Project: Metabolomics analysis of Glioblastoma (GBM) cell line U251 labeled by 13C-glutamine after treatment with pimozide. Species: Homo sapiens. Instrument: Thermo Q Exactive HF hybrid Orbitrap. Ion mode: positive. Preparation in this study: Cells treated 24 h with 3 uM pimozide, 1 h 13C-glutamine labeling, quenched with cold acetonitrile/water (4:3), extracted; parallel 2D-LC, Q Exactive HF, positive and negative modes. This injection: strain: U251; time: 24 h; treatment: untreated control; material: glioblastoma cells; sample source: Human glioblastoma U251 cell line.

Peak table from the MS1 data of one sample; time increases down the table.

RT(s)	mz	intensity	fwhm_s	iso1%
421	190.049	5.0e5	3	-
421	198.061	2.9e5	2	-
421	615.940	2.8e5	3	-
421	629.956	2.5e5	1	-
421	699.995	2.4e5	1	-
421	617.994	2.4e5	2	-
421	634.486	1.4e5	2	-
421	310.958	1.4e5	3	-
421	151.090	6.8e5	3	-
421	646.027	6.5e5	3	-
421	341.030	4.0e5	2	-
421	468.005	3.8e5	3	-
421	197.054	3.6e5	2	-
421	683.925	3.2e5	1	-
421	406.977	3.5e5	5	-
421	175.072	3.2e5	1	-
421	442.065	1.0e6	3	-
421	134.063	3.7e5	2	-
421	728.028	2.6e5	3	-
421	668.481	1.5e5	2	-
421	497.041	1.4e5	2	-
421	420.993	1.4e5	4	-
421	348.005	2.8e5	2	-
421	627.479	2.2e5	2	-
422	731.937	2.1e5	2	-
422	650.980	8.1e5	10	-
422	569.980	3.5e5	5	-
422	772.937	7.4e5	10	-
422	697.942	2.5e5	1	-
422	649.935	3.6e5	2	-
422	106.996	3.2e5	1	-
422	705.953	1.9e5	2	-
422	581.949	2.8e5	1	-
422	642.926	2.4e5	1	-
422	670.957	2.0e5	3	-
423	637.966	3.1e5	3	-
423	800.968	1.9e5	3	-
423	82.026	2.1e5	6	-
423	153.063	2.1e5	6	-
423	765.926	1.7e5	1	-
423	629.957	2.2e5	2	-
423	730.891	1.9e5	1	-
423	378.945	1.6e5	1	-
423	738.945	1.7e5	2	-
423	732.983	1.7e5	3	-
423	460.903	1.7e5	3	-
423	556.966	1.5e5	4	-
424	717.921	1.7e5	1	-
424	177.025	6.5e5	3	-
425	133.061	2.6e5	3	-
425	366.974	1.4e5	6	-
425	155.042	3.8e5	3	-
425	244.923	1.5e5	2	-
425	259.027	1.7e5	2	-
426	269.039	6.6e5	2	-
426	310.024	2.3e5	2	-
426	359.008	1.8e5	2	-
426	373.024	2.7e5	2	-
426	206.040	1.0e6	2	-
426	228.022	6.3e5	2	-
426	291.021	5.3e5	3	-
426	144.065	2.9e5	2	-
426	378.012	1.4e5	2	-
426	247.057	5.6e5	3	-
426	343.114	1.5e5	3	-
426	184.058	3.9e5	3	-
426	116.070	1.9e5	8	-
426	296.009	2.4e5	2	-
427	118.061	2.6e5	3	-
427	583.990	2.0e5	4	-
428	202.006	1.1e6	3	-
428	516.002	2.6e5	3	-
428	433.999	6.2e5	3	-
428	501.988	5.5e5	4	17
428	135.977	3.7e5	3	-
428	448.014	1.7e5	3	-
428	419.984	8.8e5	4	-
428	606.030	3.7e5	3	-
428	366.012	3.7e5	3	-
428	176.040	3.3e5	3	-
428	285.967	3.0e5	3	-
428	285.003	2.7e5	2	-
428	299.019	2.7e5	2	-
428	217.017	2.4e5	2	-
428	525.029	2.0e5	2	-
428	539.042	1.7e5	2	24
428	651.977	1.5e5	3	-
428	434.997	1.5e5	2	-
428	553.054	1.4e5	1	-
428	271.952	1.6e5	3	-
428	359.067	1.4e5	1	-
428	187.990	4.9e5	3	-
428	471.050	3.0e5	2	-
428	337.086	1.4e5	2	-
428	543.059	1.4e5	2	-
429	312.104	1.5e5	2	-
429	134.019	1.1e6	3	-
429	461.056	5.6e5	3	-
429	447.040	5.3e5	3	-
429	592.014	5.0e5	3	22
429	538.043	4.5e5	3	-
429	390.010	3.8e5	3	-
429	674.013	1.9e5	3	-
429	659.999	1.8e5	2	-
429	577.997	1.7e5	3	-
429	333.082	1.5e5	2	-
429	510.012	6.2e5	3	16
429	529.044	3.1e5	2	-
429	515.028	1.6e5	2	-
429	354.050	3.7e5	3	-
429	368.028	3.4e5	3	-
429	216.022	1.9e5	3	-
430	369.187	1.5e5	36	-
431	140.068	3.8e5	22	-
431	313.161	2.5e5	17	-
431	387.198	1.9e5	4	-
431	650.980	1.5e5	3	-
431	383.115	2.7e5	2	12
431	255.987	5.0e5	6	-
431	286.059	1.8e5	3	-
431	198.097	2.5e5	3	-
434	214.969	4.0e5	6	-
434	382.006	2.7e5	3	-
434	300.004	9.5e5	3	-
434	285.988	5.6e5	3	-
434	314.019	4.0e5	3	-
434	449.993	1.8e5	2	-
434	232.016	8.5e5	3	-
434	218.001	3.7e5	3	-
434	367.990	2.4e5	2	-
434	236.951	2.0e5	4	-
435	192.987	2.3e5	6	-
435	519.003	2.3e5	5	-
435	451.016	4.8e5	4	-
435	165.987	4.1e5	3	-
435	346.047	3.6e5	2	-
435	383.029	3.3e5	1	-
435	341.156	3.1e5	12	-
435	513.986	2.0e5	5	-
435	477.231	1.9e5	3	-
435	533.019	1.8e5	4	-
435	459.220	1.7e5	6	-
435	528.002	1.5e5	1	-
435	354.997	4.4e5	4	-
435	419.190	2.0e5	4	-
435	504.987	1.7e5	4	-
435	460.014	1.4e5	4	-
435	499.970	1.4e5	3	-
435	297.967	1.6e5	4	-
435	296.065	2.5e5	4	-
435	311.983	1.7e5	3	-
436	324.065	4.5e5	2	-
436	357.151	2.9e5	6	-
436	107.053	2.0e5	3	-
436	483.043	1.6e5	3	-
436	136.048	8.8e5	3	-
436	369.012	8.5e5	4	-
436	170.032	7.5e5	3	-
436	363.996	6.1e5	4	10
436	319.048	3.5e5	2	-
436	173.052	3.2e5	2	-
436	601.056	1.6e5	1	-
436	323.146	1.4e5	2	-
436	393.074	1.1e6	2	-
436	196.038	6.8e5	3	-
436	349.110	6.8e5	2	-
436	345.151	5.7e5	6	-
436	329.156	5.6e5	42	-
436	383.038	4.8e5	2	15
436	357.130	3.7e5	30	-
436	445.999	3.6e5	4	-
436	349.980	3.3e5	4	-
436	403.195	3.2e5	6	-
436	405.021	3.1e5	2	-
436	341.029	2.8e5	2	-
436	391.068	2.8e5	2	22
436	157.048	2.7e5	2	-
436	447.161	2.7e5	5	-
436	478.026	2.6e5	3	-
436	302.984	2.6e5	3	-
436	386.051	2.4e5	2	-
436	415.195	2.3e5	5	-
436	562.108	2.3e5	2	-
436	557.091	2.2e5	2	-
436	180.014	1.8e5	2	-
436	209.078	1.7e5	4	-
436	336.250	1.7e5	6	-
436	343.171	1.7e5	15	-
436	362.094	1.7e5	3	-
436	199.045	1.6e5	3	-
436	493.202	1.5e5	6	-
436	344.093	1.0e6	2	11
436	207.998	9.1e5	3	-
436	410.039	8.8e5	2	7
436	361.059	7.6e5	2	15
436	415.056	5.9e5	2	-
436	229.980	4.9e5	3	-
436	176.040	4.2e5	4	-
436	339.077	3.8e5	2	-
436	283.114	3.4e5	11	-
